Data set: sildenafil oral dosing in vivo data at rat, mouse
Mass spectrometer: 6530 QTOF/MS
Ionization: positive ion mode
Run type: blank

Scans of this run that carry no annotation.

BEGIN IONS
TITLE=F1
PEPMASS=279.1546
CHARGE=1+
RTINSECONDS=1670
105.069 56
106.075 55
109.083 60
110.993 67
113.016 58
118.923 50
121.054 51
122.054 55
123.075 100
124.989 53
137.089 60
142.076 100
152.933 64
184.921 58
END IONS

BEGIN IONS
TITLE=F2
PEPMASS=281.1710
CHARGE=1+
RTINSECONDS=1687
105.066 35
107.084 92
109.096 100
110.101 56
111.082 38
118.959 40
119.083 92
122.103 34
123.078 42
131.082 54
133.059 35
136.934 45
145.092 52
147.111 34
END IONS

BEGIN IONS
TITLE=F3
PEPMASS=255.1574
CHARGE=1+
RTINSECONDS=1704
105.070 5
107.085 7
108.984 16
109.016 4
109.099 6
120.957 5
123.086 6
144.960 89
145.960 9
146.957 19
171.973 7
172.956 100
173.957 9
174.953 11
END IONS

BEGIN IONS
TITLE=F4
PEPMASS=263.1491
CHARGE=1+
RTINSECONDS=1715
100.926 18
105.071 18
107.084 23
108.920 18
109.058 21
119.089 22
126.063 18
130.019 20
137.966 28
142.075 19
152.064 45
153.069 100
181.065 31
182.066 26
END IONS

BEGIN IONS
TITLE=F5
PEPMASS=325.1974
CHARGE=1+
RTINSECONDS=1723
105.071 45
109.063 29
109.100 54
110.109 35
121.102 40
123.081 100
137.094 38
143.084 45
145.100 29
160.093 46
166.968 46
174.082 29
188.902 29
220.888 33
END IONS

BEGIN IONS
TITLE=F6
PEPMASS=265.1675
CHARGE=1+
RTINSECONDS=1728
105.066 16
109.066 26
111.912 17
119.089 16
123.077 24
125.104 16
133.092 18
142.072 18
145.104 16
151.064 18
152.065 40
152.960 17
153.070 100
191.066 15
END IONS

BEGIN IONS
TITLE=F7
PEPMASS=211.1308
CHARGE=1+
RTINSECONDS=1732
104.958 60
105.061 29
105.085 29
108.083 61
109.072 33
110.075 53
115.049 46
121.104 39
122.050 38
123.077 100
125.957 33
139.054 36
141.045 33
194.056 45
END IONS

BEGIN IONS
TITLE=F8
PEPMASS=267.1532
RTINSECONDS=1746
105.071 86
108.041 20
109.066 58
109.093 37
117.064 27
119.085 100
120.094 28
120.995 39
121.059 40
123.077 53
133.103 23
152.902 21
156.095 23
184.021 24
END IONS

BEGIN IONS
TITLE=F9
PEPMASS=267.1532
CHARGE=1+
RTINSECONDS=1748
100.991 36
105.071 100
108.965 31
109.102 81
115.055 42
118.924 47
119.088 73
122.998 66
123.075 56
129.070 31
132.083 56
149.091 64
158.979 51
163.074 33
END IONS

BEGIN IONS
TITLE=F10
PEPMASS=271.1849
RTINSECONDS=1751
100.932 55
105.071 93
107.088 54
109.097 80
117.068 52
119.083 100
121.102 45
123.074 56
134.895 58
149.131 63
152.903 67
160.978 56
172.950 48
188.974 43
END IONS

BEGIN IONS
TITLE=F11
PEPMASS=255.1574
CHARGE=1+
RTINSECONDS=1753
105.069 9
107.090 8
108.982 14
111.042 5
119.082 4
120.089 5
123.087 4
129.070 5
144.960 89
146.956 11
171.968 5
172.955 100
173.955 12
174.950 12
END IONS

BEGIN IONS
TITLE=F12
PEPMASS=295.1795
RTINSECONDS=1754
105.068 100
107.084 41
108.057 45
109.096 51
119.086 50
121.061 57
123.082 78
125.055 36
134.092 35
137.114 32
146.926 43
152.894 33
159.118 34
160.955 37
END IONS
